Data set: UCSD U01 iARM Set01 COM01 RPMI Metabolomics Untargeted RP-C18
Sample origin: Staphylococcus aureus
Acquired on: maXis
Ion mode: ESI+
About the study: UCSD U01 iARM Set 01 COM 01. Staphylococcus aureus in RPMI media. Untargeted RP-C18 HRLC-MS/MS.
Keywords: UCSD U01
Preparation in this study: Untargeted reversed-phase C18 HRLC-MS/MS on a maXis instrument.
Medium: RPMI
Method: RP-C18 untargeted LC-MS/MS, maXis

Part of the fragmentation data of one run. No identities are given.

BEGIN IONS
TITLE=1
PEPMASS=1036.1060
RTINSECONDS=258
1033.631 15
1032.628 22
828.450 20
827.446 38
638.364 23
584.338 20
583.337 45
344.191 37
245.122 100
229.162 14
END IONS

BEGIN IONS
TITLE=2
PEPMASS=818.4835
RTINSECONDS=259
710.438 37
583.338 28
455.277 16
345.193 19
344.192 100
310.221 19
245.127 16
229.164 39
227.111 59
199.116 27
END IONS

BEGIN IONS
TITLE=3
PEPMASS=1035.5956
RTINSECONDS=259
1032.630 22
828.452 17
827.451 38
638.368 21
584.343 17
583.337 50
455.274 16
344.192 42
246.125 12
245.122 100
END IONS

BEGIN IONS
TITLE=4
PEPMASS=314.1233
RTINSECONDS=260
273.141 7
268.120 7
250.104 11
214.075 5
213.076 37
186.083 13
185.079 100
168.075 7
167.069 54
140.054 5
END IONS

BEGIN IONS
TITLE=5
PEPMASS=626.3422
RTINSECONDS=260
624.046 27
623.045 100
541.022 10
326.216 5
301.138 12
282.156 6
273.144 22
229.163 20
211.153 11
183.157 16
END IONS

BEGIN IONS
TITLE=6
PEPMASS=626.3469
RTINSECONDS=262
624.047 25
623.045 100
622.043 5
541.018 10
301.137 4
282.156 6
273.143 9
229.163 26
183.158 4
70.074 5
END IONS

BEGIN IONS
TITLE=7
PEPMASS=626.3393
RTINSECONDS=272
624.047 25
623.045 100
541.021 10
398.193 5
301.138 10
273.143 20
229.163 5
211.153 11
206.065 5
183.157 12
END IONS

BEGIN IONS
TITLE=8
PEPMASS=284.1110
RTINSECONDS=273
284.109 3
238.105 22
214.073 2
213.074 24
186.081 13
185.079 100
168.073 9
167.068 53
140.058 9
84.089 2
END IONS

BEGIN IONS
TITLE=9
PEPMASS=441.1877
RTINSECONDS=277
296.110 14
281.157 6
280.153 45
267.139 18
266.138 100
248.125 9
213.073 26
186.082 6
185.079 39
167.068 6
END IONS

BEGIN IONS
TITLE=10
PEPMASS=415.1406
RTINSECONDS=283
256.105 19
239.128 6
200.088 12
199.083 100
182.070 7
181.073 9
172.054 9
171.051 88
157.072 3
143.055 5
END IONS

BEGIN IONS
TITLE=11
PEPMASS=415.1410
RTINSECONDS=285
256.105 15
239.125 6
200.087 19
199.083 100
182.069 4
181.073 13
172.055 11
171.087 3
171.051 100
143.056 4
END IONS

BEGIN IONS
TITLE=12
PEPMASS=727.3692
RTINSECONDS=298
499.222 11
403.167 13
402.165 46
375.171 28
374.170 100
327.217 8
326.215 30
307.091 12
211.151 48
183.157 45
END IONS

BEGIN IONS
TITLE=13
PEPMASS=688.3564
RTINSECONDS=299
460.205 12
364.155 12
363.155 53
336.161 26
335.159 100
326.215 31
268.079 38
229.162 11
211.152 64
183.157 61
END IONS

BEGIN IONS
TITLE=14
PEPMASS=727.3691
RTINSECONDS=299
403.168 12
402.164 51
375.169 17
374.169 100
326.216 27
279.092 8
212.156 9
211.153 36
183.157 41
116.077 14
END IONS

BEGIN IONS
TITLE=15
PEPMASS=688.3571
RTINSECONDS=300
460.208 23
364.156 19
363.154 81
336.162 27
335.157 100
326.214 34
268.080 34
229.162 32
211.151 59
183.157 87
END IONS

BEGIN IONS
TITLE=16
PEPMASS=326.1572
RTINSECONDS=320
281.156 7
280.150 58
262.146 5
244.131 5
213.073 35
186.080 11
185.078 100
167.067 36
86.102 5
70.073 5
END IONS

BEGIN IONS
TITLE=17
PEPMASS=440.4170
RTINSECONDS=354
440.417 66
342.332 6
341.329 27
340.326 100
300.297 24
284.274 21
283.269 76
123.122 8
102.098 19
84.087 4
END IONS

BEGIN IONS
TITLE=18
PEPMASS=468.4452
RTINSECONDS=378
468.448 69
369.360 29
368.357 100
328.326 11
312.299 8
311.299 55
283.181 9
133.092 23
102.097 13
89.065 15
END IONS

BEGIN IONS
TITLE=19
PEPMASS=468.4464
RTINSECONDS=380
468.446 52
369.359 29
368.358 100
328.328 9
312.303 15
311.301 51
283.181 10
133.090 15
102.098 16
89.066 20
END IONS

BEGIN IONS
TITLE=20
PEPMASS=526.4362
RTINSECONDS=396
328.208 8
327.207 56
283.179 9
283.160 6
221.146 8
177.116 29
155.090 6
133.092 100
89.067 68
89.043 7
END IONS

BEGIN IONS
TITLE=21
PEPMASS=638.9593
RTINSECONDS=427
389.253 35
291.222 31
233.179 58
175.138 100
117.097 90
END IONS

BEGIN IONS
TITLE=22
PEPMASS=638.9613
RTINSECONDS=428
447.288 37
175.139 100
117.095 75
END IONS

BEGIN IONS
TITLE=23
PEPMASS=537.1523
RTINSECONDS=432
371.101 21
356.074 55
355.073 86
299.311 23
299.066 55
285.014 68
283.287 26
282.283 100
225.047 40
223.067 60
END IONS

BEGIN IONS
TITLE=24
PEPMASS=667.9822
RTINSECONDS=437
496.273 33
291.220 52
233.176 59
215.149 21
176.145 24
175.139 75
117.096 100
END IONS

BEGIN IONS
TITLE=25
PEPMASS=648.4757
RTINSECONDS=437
591.394 23
441.297 100
385.229 17
348.187 17
347.180 60
291.116 34
189.168 18
175.138 29
147.121 41
117.098 50
END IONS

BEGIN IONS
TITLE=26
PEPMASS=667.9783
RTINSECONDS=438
603.413 18
563.375 17
552.336 15
389.256 18
331.211 19
252.143 15
233.176 37
229.159 21
175.138 48
117.097 100
END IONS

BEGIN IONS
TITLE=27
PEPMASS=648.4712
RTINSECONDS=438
648.465 100
442.298 12
441.292 50
403.246 17
385.229 9
347.181 28
291.113 15
244.135 18
147.123 17
117.096 33
END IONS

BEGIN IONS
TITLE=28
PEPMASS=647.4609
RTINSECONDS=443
647.460 100
591.400 7
442.295 6
441.293 11
348.182 9
347.181 12
291.119 5
161.136 3
147.122 9
END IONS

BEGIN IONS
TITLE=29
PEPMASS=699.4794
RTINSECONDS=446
699.478 100
389.249 2
371.248 1
355.069 2
313.202 2
233.180 3
186.125 2
175.137 6
117.096 8
END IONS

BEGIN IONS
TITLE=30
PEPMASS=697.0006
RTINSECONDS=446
622.427 14
621.409 14
233.179 52
231.158 13
175.137 76
117.095 100
115.078 14
END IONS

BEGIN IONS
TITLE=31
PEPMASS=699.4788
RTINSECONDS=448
699.478 100
603.428 1
429.286 2
389.256 3
371.242 2
233.181 3
186.130 3
176.138 1
175.135 6
117.096 8
END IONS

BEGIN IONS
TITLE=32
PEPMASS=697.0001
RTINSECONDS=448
545.367 22
523.472 19
429.286 19
313.205 34
233.180 51
186.127 19
175.136 77
117.096 100
115.082 23
END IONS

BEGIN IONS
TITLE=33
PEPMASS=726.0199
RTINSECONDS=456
686.437 19
685.443 37
313.204 25
291.216 22
233.176 31
186.129 22
175.137 48
117.095 100
END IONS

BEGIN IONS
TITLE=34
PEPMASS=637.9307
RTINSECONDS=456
635.379 26
617.909 30
203.131 30
117.098 29
87.050 100
END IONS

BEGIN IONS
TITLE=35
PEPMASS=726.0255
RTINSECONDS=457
685.437 17
487.328 11
447.297 11
291.219 15
233.180 42
186.128 14
175.138 53
157.107 14
117.096 100
99.087 21
END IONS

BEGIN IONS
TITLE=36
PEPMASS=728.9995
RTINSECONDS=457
729.000 100
727.492 4
429.282 2
389.260 2
313.205 3
233.177 6
186.130 4
175.137 10
117.096 7
99.086 2
END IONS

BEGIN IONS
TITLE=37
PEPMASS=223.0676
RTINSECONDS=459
210.015 11
209.016 100
207.035 29
191.004 27
151.030 8
END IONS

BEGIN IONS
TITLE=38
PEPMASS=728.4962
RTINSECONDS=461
728.499 100
685.448 3
447.297 4
389.255 3
313.203 3
233.173 5
186.128 4
175.135 6
157.110 4
117.096 8
END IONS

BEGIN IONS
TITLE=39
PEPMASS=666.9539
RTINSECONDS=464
646.941 18
646.436 34
495.262 30
417.241 29
203.127 22
136.067 22
87.050 100
END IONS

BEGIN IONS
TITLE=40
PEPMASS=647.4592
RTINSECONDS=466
647.459 100
591.394 4
442.295 4
441.295 14
403.237 3
348.188 3
347.179 16
291.117 3
189.170 2
147.121 6
END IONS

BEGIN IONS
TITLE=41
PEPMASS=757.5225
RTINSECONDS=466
757.520 100
565.530 2
344.184 5
313.197 3
291.222 2
233.178 8
195.007 3
186.128 4
175.139 9
117.097 9
END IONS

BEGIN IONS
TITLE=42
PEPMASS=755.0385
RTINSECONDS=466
751.488 8
712.388 55
711.381 100
710.376 29
344.185 13
233.174 13
186.129 14
175.136 45
117.096 45
115.080 9
END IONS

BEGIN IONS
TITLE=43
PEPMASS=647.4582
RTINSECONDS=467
647.459 100
591.397 3
442.295 4
441.291 13
403.247 3
385.236 2
347.179 14
291.116 4
189.168 3
147.122 5
END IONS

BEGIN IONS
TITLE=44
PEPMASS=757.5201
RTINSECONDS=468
757.521 100
447.294 3
389.254 3
371.241 2
344.184 2
233.177 5
186.127 4
175.137 9
157.104 2
117.095 11
END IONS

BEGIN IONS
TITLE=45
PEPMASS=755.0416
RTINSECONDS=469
712.384 37
711.381 100
710.384 57
505.332 12
313.204 17
291.217 21
233.179 39
186.132 21
175.137 37
117.096 83
END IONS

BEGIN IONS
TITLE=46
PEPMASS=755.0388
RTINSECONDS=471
713.389 23
712.381 55
711.379 100
710.382 62
447.292 12
234.184 14
186.127 23
175.136 43
157.110 12
117.096 49
END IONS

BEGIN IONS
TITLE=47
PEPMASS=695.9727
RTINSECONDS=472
693.472 32
675.949 28
675.447 23
417.254 19
87.050 100
END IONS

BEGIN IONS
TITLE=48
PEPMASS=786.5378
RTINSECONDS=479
786.540 100
447.287 2
291.216 2
233.177 4
215.149 3
186.127 5
176.140 3
175.138 9
117.095 9
81.037 2
END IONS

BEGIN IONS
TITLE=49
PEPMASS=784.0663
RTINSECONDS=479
784.060 16
447.301 18
313.199 18
291.219 19
233.179 41
186.128 54
175.137 86
157.126 19
117.097 100
81.036 15
END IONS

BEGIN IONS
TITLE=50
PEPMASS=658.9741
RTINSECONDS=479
429.290 32
371.247 33
157.129 100
END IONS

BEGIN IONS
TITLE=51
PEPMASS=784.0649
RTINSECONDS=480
737.494 22
429.285 12
233.179 52
215.149 22
186.126 44
175.137 90
117.096 100
END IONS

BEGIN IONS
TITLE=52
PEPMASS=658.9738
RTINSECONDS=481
245.121 77
233.174 84
157.124 100
END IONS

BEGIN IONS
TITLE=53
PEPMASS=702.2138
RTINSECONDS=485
371.104 22
359.031 46
357.071 18
356.073 32
355.072 100
300.067 18
299.064 61
285.013 38
225.047 23
223.067 51
END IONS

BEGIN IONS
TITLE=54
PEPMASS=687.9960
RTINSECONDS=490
686.430 25
429.096 25
389.252 38
313.204 27
215.166 41
175.137 29
157.129 100
END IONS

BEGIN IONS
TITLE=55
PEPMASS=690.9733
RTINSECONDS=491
690.973 100
689.450 8
687.800 8
687.479 23
687.135 5
157.128 11
END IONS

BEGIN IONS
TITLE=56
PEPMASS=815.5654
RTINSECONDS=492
815.560 100
447.293 3
389.249 3
313.203 5
233.178 7
215.151 4
186.127 5
175.137 10
117.096 12
115.081 2
END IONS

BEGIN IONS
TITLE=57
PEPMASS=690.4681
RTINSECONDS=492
690.470 100
688.135 7
687.804 8
687.468 15
687.137 14
686.801 9
157.127 12
END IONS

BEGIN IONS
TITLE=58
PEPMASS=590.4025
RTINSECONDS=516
590.402 100
588.547 39
588.390 13
587.548 71
END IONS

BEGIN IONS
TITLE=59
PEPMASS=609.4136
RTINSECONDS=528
609.416 100
387.243 4
233.178 6
175.134 5
117.100 5
END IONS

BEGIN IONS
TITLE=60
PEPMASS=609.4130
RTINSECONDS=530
609.414 100
175.138 7
117.096 13
END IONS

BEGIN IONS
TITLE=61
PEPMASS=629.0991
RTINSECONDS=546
629.095 100
621.413 4
389.250 5
355.071 7
233.177 4
186.126 5
175.140 12
117.096 7
115.079 4
81.038 5
END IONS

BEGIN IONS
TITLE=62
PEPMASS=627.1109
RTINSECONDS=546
625.313 19
625.022 20
624.036 100
623.038 18
563.380 17
487.325 22
477.993 16
233.176 20
175.134 25
117.096 50
END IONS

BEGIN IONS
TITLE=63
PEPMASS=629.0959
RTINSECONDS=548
629.096 100
429.283 3
389.259 3
371.241 3
351.230 2
299.060 2
233.178 3
186.130 4
157.106 2
117.096 5
END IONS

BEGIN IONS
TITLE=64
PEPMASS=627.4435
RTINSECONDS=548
625.036 32
624.031 100
479.990 30
389.254 48
355.069 42
299.060 41
285.014 31
186.129 38
175.133 60
117.096 62
END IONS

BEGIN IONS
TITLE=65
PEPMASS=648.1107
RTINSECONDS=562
648.109 100
646.422 6
608.427 5
429.288 6
175.137 12
117.096 15
END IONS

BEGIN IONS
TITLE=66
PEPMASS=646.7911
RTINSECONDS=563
608.430 51
331.212 71
233.176 52
117.096 100
END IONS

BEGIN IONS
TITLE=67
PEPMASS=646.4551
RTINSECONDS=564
608.422 45
487.326 37
389.253 53
233.184 38
117.097 100
END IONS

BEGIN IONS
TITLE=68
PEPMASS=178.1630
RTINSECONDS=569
178.163 35
150.125 3
149.124 100
148.116 12
136.114 3
135.108 8
134.101 14
END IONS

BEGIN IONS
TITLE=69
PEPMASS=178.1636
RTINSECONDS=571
178.164 54
162.129 4
150.132 4
149.125 100
148.117 12
136.116 5
135.108 3
134.102 10
END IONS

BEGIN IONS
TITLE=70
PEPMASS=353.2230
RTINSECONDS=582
231.147 11
230.143 100
213.117 4
148.092 35
124.094 12
END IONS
